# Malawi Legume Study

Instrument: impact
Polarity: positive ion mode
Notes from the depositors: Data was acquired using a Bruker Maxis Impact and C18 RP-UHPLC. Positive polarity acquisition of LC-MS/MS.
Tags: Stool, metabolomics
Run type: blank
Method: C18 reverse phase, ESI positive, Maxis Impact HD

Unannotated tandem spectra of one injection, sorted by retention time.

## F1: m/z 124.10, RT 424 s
99.95;69,
113.97;95,
115.95;55,
124.09;999,
124.12;65

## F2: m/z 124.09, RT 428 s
83.07;74,
90.96;45,
99.95;53,
119.24;72,
123.97;66,
124.00;31,
124.04;33,
124.09;999

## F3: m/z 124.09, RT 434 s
97.08;39,
113.97;47,
124.04;103,
124.09;999

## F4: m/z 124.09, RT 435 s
107.07;54,
116.96;48,
120.99;85,
124.09;999

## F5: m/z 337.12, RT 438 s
152.01;41,
203.11;54,
221.09;63,
268.87;50,
312.94;48,
327.40;35,
335.31;78,
336.98;43,
337.11;999

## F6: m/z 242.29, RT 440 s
80.95;67,
85.11;67,
117.00;57,
123.09;53,
155.98;97,
184.90;130,
228.93;77,
242.29;999

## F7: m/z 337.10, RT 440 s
156.09;62,
201.17;59,
227.06;82,
230.87;69,
269.00;66,
308.91;82,
318.22;82,
332.84;69,
337.01;69,
337.11;999

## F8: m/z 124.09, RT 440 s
83.07;64,
102.96;48,
115.94;41,
115.98;86,
123.86;57,
124.06;43,
124.09;999

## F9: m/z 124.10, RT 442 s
84.05;63,
116.98;132,
124.04;52,
124.07;52,
124.09;999

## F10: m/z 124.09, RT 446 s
83.07;31,
116.98;37,
124.09;999

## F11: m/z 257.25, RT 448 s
82.06;96,
83.06;102,
101.06;118,
103.08;213,
110.11;96,
125.10;105,
131.11;124,
167.14;114,
257.15;90,
257.25;999

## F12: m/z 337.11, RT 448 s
294.24;62,
295.22;60,
313.21;58,
331.22;143,
331.66;54,
335.23;67,
337.07;109,
337.11;999,
337.24;56,
337.33;54

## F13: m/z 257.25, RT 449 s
89.07;62,
96.68;49,
97.07;69,
115.08;56,
117.10;74,
118.10;52,
121.09;96,
139.11;47,
192.18;60,
257.25;999

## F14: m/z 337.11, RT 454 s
80.96;60,
114.90;60,
162.91;76,
184.86;76,
184.90;76,
245.06;72,
303.29;69,
308.90;63,
325.51;88,
337.11;999

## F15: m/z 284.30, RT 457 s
88.08;45,
144.07;33,
203.90;54,
228.23;39,
230.90;32,
242.29;38,
261.05;40,
265.26;59,
284.23;43,
284.30;999

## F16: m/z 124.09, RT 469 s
83.61;52,
107.05;25,
115.97;40,
124.06;25,
124.09;999

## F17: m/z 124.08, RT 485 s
102.97;32,
124.09;999

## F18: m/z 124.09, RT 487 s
115.97;17,
116.98;42,
123.97;52,
124.06;21,
124.09;999

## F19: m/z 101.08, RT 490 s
97.61;49,
98.01;123,
101.08;999

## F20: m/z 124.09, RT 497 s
83.07;22,
84.07;21,
97.04;35,
99.06;31,
105.92;29,
124.09;999,
124.31;23

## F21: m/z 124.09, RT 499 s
83.07;13,
84.07;14,
116.98;19,
119.97;12,
124.04;19,
124.09;999,
124.13;22

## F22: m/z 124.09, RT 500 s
83.07;27,
105.94;14,
107.06;12,
115.97;11,
121.19;16,
123.73;12,
124.00;15,
124.04;18,
124.09;999,
124.24;14

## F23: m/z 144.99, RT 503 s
80.95;47,
86.07;61,
117.97;79,
121.97;999,
131.97;130,
144.99;342

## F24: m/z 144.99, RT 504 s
103.06;48,
116.98;46,
121.97;999,
122.98;91,
123.97;44,
127.98;44,
131.97;160,
133.97;64,
144.99;185

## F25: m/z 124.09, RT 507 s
116.98;19,
122.03;10,
123.90;11,
123.97;34,
124.05;14,
124.09;999,
124.35;10

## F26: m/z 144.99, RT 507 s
121.97;999,
123.97;122,
128.96;52,
131.97;49,
144.99;432

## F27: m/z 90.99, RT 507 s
88.00;518,
89.01;999

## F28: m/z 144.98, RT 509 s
121.97;999,
123.97;120,
131.97;171,
144.99;630

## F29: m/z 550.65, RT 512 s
190.91;156,
216.93;71,
298.35;76,
344.80;71,
412.78;67,
416.83;87,
548.51;71,
548.98;74,
550.54;67,
550.63;999

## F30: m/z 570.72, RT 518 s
77.07;144,
228.82;138,
252.27;112,
485.82;112,
562.99;109,
568.56;125,
570.40;125,
570.71;813,
570.86;112,
571.06;999

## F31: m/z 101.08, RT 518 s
80.01;64,
96.93;66,
97.39;59,
98.01;126,
101.08;999

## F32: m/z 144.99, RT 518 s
117.99;93,
121.97;999,
131.97;131,
144.99;513

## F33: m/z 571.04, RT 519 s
81.78;220,
184.89;104,
228.49;110,
244.17;93,
310.98;93,
336.93;104,
568.57;138,
570.72;590,
571.05;999,
571.39;491

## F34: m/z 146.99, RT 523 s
104.05;58,
119.96;55,
122.98;177,
123.97;999,
124.97;55,
133.95;67,
146.99;244,
147.06;79

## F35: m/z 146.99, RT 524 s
121.97;66,
123.97;999,
130.03;44,
133.97;102,
146.98;140

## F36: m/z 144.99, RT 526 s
121.97;999,
131.97;130,
144.99;370

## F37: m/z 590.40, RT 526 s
184.89;165,
252.88;289,
284.81;156,
352.79;133,
388.86;191,
587.54;846,
588.55;578,
590.06;999,
590.40;720,
590.73;354

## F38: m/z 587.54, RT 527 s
90.98;131,
107.97;105,
157.13;119,
184.90;183,
185.89;99,
186.13;87,
285.69;93,
443.22;90,
585.48;186,
587.55;999

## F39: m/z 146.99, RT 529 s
121.97;56,
122.97;150,
123.97;999,
133.97;60,
146.98;143,
147.09;100

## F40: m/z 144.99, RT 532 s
121.97;999,
123.97;134,
131.97;82,
144.99;101

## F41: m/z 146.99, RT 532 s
87.02;43,
104.05;62,
123.97;999,
133.97;116,
146.99;413,
147.09;52

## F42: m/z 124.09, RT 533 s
83.07;45,
85.83;13,
123.97;36,
124.02;14,
124.05;18,
124.09;999,
124.18;23

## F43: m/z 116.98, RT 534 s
74.94;642,
76.94;945,
92.95;464,
94.95;303,
116.96;392,
116.98;999

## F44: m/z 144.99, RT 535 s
121.97;999,
131.97;150,
144.99;411

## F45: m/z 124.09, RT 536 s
96.09;8,
115.96;8,
123.97;35,
124.04;19,
124.09;999

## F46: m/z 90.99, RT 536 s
88.02;934,
88.51;999

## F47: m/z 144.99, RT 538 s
121.97;999,
131.97;169,
144.99;246

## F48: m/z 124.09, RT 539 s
83.03;14,
107.07;17,
115.97;15,
123.97;24,
124.03;11,
124.09;999,
124.36;17

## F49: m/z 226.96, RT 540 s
90.98;999,
108.99;91,
117.99;121,
129.97;94,
158.97;378,
161.98;96,
167.13;77,
179.99;70,
184.97;91,
227.14;72

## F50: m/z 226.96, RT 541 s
90.98;999,
108.99;66,
132.00;72,
139.99;43,
141.00;49,
158.97;531,
161.97;207,
184.99;105,
187.98;82,
226.96;61

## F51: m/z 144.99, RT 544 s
121.97;999,
123.97;63,
131.97;134,
144.99;166

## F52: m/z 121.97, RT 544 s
98.96;115,
121.97;999,
122.10;628

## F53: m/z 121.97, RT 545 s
82.07;134,
109.52;103,
121.97;999,
122.08;103,
122.11;241

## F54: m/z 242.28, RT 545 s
85.11;50,
90.98;44,
97.05;46,
127.15;66,
178.96;50,
184.90;113,
238.89;42,
242.11;92,
242.22;35,
242.29;999

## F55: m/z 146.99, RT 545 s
83.84;62,
106.97;54,
119.96;45,
121.96;57,
122.97;84,
123.93;47,
123.97;999,
133.97;169,
135.96;42,
146.99;322

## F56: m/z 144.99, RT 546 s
121.97;999,
131.97;123,
144.99;260

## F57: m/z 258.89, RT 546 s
90.98;999,
118.98;54,
190.91;51,
190.97;60,
192.90;54,
225.09;51,
240.27;64,
241.15;64,
259.13;137

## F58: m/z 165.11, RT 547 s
80.96;99,
82.07;130,
108.05;72,
124.09;999,
147.10;149,
148.09;297,
148.12;77,
165.08;194,
165.12;617

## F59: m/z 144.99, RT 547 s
121.97;999,
131.97;132,
144.99;120

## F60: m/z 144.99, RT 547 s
121.97;999,
123.97;46,
131.97;110,
144.99;294
